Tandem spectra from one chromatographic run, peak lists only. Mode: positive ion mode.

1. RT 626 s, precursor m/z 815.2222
  mz:221.0842 y:254
  mz:239.0951 y:127
  mz:281.0507 y:307
  mz:299.0598 y:300
  mz:355.0683 y:1000
  mz:356.0699 y:354
  mz:357.0683 y:219
  mz:359.0296 y:102
  mz:415.0315 y:121
  mz:429.0872 y:111

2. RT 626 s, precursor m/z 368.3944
  mz:83.0857 y:244
  mz:85.1032 y:265
  mz:88.0755 y:442
  mz:102.0922 y:1000
  mz:107.0863 y:205
  mz:111.0794 y:232
  mz:124.0827 y:205
  mz:169.0336 y:222
  mz:195.1003 y:220
  mz:285.0087 y:256

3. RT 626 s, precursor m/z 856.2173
  mz:355.0676 y:1000
  mz:356.0712 y:806
  mz:357.0675 y:769
  mz:358.0697 y:302
  mz:371.0994 y:694
  mz:372.1041 y:472
  mz:373.0972 y:469
  mz:429.0895 y:316
  mz:431.0863 y:283
  mz:446.1179 y:271

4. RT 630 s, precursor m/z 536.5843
  mz:281.2949 y:237
  mz:282.2783 y:656
  mz:283.2828 y:146
  mz:284.2932 y:786
  mz:285.2957 y:200
  mz:307.1095 y:188
  mz:312.3248 y:1000
  mz:363.1652 y:254
  mz:494.5629 y:474
  mz:495.5687 y:159

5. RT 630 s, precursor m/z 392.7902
  mz:135.1178 y:92
  mz:137.0096 y:130
  mz:149.0229 y:97
  mz:193.0835 y:170
  mz:223.0973 y:145
  mz:224.9365 y:91
  mz:248.9928 y:93
  mz:276.0346 y:82
  mz:358.2612 y:86
  mz:391.2043 y:1000

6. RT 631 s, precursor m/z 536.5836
  mz:71.0864 y:94
  mz:267.0059 y:118
  mz:282.2792 y:632
  mz:284.2955 y:1000
  mz:285.3010 y:186
  mz:299.3011 y:119
  mz:312.3259 y:647
  mz:313.3226 y:118
  mz:363.1702 y:230
  mz:494.5592 y:461

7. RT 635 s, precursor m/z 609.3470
  mz:84.0832 y:374
  mz:109.1022 y:416
  mz:211.0991 y:337
  mz:284.2730 y:358
  mz:310.3074 y:542
  mz:341.0140 y:337
  mz:355.0688 y:674
  mz:439.2025 y:326
  mz:495.2587 y:700
  mz:607.3257 y:1000

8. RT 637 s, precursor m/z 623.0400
  mz:351.9567 y:86
  mz:393.9666 y:156
  mz:413.9718 y:91
  mz:455.9906 y:130
  mz:457.9726 y:81
  mz:475.9888 y:160
  mz:477.9861 y:313
  mz:540.0035 y:1000
  mz:540.9963 y:105
  mz:558.0114 y:229

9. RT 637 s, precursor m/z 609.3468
  mz:111.1177 y:497
  mz:223.0609 y:639
  mz:382.2365 y:422
  mz:423.1998 y:463
  mz:607.3230 y:1000

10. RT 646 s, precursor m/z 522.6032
  mz:165.0869 y:1000
  mz:179.0748 y:560
  mz:181.0789 y:509
  mz:191.0724 y:526
  mz:195.1002 y:619
  mz:235.1272 y:543
  mz:347.1808 y:619
  mz:520.2783 y:568

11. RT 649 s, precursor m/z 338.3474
  mz:69.0698 y:1000
  mz:81.0697 y:592
  mz:83.0859 y:893
  mz:93.0692 y:635
  mz:95.0849 y:516
  mz:97.1008 y:809
  mz:100.0751 y:405
  mz:109.1020 y:528
  mz:125.0953 y:384
  mz:135.1166 y:656

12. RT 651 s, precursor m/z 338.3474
  mz:69.0701 y:650
  mz:81.0703 y:349
  mz:83.0858 y:1000
  mz:93.0697 y:408
  mz:95.0855 y:519
  mz:97.0647 y:372
  mz:97.1011 y:575
  mz:107.0853 y:497
  mz:121.1007 y:435
  mz:135.1169 y:298

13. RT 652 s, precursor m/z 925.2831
  mz:281.0479 y:181
  mz:355.0678 y:973
  mz:356.0661 y:322
  mz:357.0643 y:195
  mz:371.0984 y:1000
  mz:372.0995 y:409
  mz:373.0936 y:260
  mz:429.0852 y:467
  mz:430.0849 y:326
  mz:445.1169 y:458

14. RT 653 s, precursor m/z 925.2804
  mz:355.0671 y:1000
  mz:356.0667 y:355
  mz:357.0663 y:219
  mz:359.0251 y:196
  mz:371.0981 y:899
  mz:372.0999 y:355
  mz:373.0960 y:197
  mz:429.0839 y:545
  mz:430.0877 y:286
  mz:445.1146 y:390

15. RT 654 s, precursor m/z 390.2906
  mz:137.0090 y:576
  mz:321.1811 y:517
  mz:333.1683 y:754
  mz:343.2234 y:636
  mz:388.1961 y:1000

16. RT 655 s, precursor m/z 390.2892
  mz:85.1010 y:414
  mz:164.0402 y:407
  mz:193.0828 y:472
  mz:208.9360 y:1000
  mz:224.9287 y:472
  mz:291.1657 y:557
  mz:311.2040 y:422
  mz:335.1789 y:443
  mz:336.1879 y:414

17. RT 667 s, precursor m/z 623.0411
  mz:209.0761 y:162
  mz:328.1840 y:143
  mz:331.9510 y:247
  mz:337.1486 y:138
  mz:393.9641 y:166
  mz:475.9883 y:196
  mz:477.9825 y:316
  mz:540.0026 y:1000
  mz:540.9993 y:145
  mz:558.0168 y:356

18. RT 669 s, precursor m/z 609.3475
  mz:124.0854 y:303
  mz:181.0802 y:541
  mz:205.0884 y:332
  mz:237.1093 y:369
  mz:606.4021 y:242
  mz:607.3237 y:1000

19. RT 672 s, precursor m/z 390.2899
  mz:149.0199 y:1000
  mz:223.1154 y:792
  mz:250.0076 y:930
  mz:260.9580 y:944
  mz:279.1638 y:833
  mz:333.1696 y:875
  mz:373.1837 y:889
  mz:388.2871 y:902

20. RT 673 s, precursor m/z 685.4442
  mz:123.0392 y:1000
  mz:209.0786 y:657
  mz:311.1420 y:972
  mz:391.2931 y:686
  mz:467.2714 y:648
  mz:669.4965 y:752
  mz:683.3434 y:552
  mz:683.4420 y:543
  mz:683.5865 y:724

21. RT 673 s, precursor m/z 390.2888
  mz:237.1024 y:987
  mz:279.1552 y:950
  mz:298.1227 y:737
  mz:310.1976 y:775
  mz:319.1924 y:712
  mz:331.2650 y:1000
  mz:388.2207 y:962
  mz:388.2715 y:750

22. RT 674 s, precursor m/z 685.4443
  mz:121.0120 y:830
  mz:683.5793 y:1000

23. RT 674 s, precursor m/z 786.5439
  mz:122.0959 y:99
  mz:124.0858 y:1000
  mz:495.2627 y:81
  mz:551.3220 y:167
  mz:552.3217 y:115
  mz:607.3807 y:461
  mz:608.3881 y:154
  mz:609.3903 y:54
  mz:663.4424 y:347
  mz:664.4466 y:192

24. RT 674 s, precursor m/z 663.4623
  mz:383.1377 y:75
  mz:439.1962 y:220
  mz:440.2013 y:75
  mz:495.2588 y:1000
  mz:496.2624 y:317
  mz:497.2683 y:77
  mz:551.3206 y:820
  mz:552.3222 y:362
  mz:607.3844 y:484
  mz:608.3865 y:211

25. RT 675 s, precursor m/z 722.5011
  mz:495.2585 y:146
  mz:496.2608 y:66
  mz:551.3191 y:268
  mz:552.3232 y:123
  mz:607.3826 y:282
  mz:608.3813 y:129
  mz:663.4435 y:321
  mz:664.4470 y:120
  mz:685.4241 y:1000
  mz:686.4274 y:240

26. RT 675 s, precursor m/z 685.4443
  mz:685.4242 y:1000

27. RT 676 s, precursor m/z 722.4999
  mz:495.2591 y:192
  mz:496.2635 y:50
  mz:551.3207 y:358
  mz:552.3239 y:117
  mz:607.3812 y:361
  mz:608.3857 y:153
  mz:663.4429 y:238
  mz:664.4434 y:105
  mz:685.4247 y:1000
  mz:686.4274 y:264

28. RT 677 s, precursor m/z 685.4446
  mz:685.4236 y:1000

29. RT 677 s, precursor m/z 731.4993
  mz:69.0445 y:105
  mz:685.4240 y:80
  mz:686.4307 y:739
  mz:687.4320 y:1000
  mz:688.4303 y:255
  mz:689.4466 y:54

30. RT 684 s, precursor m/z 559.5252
  mz:123.0406 y:1000
  mz:279.1182 y:564
  mz:557.3032 y:564
  mz:557.4915 y:653

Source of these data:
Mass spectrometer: maXis
Run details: run type: blank
Title: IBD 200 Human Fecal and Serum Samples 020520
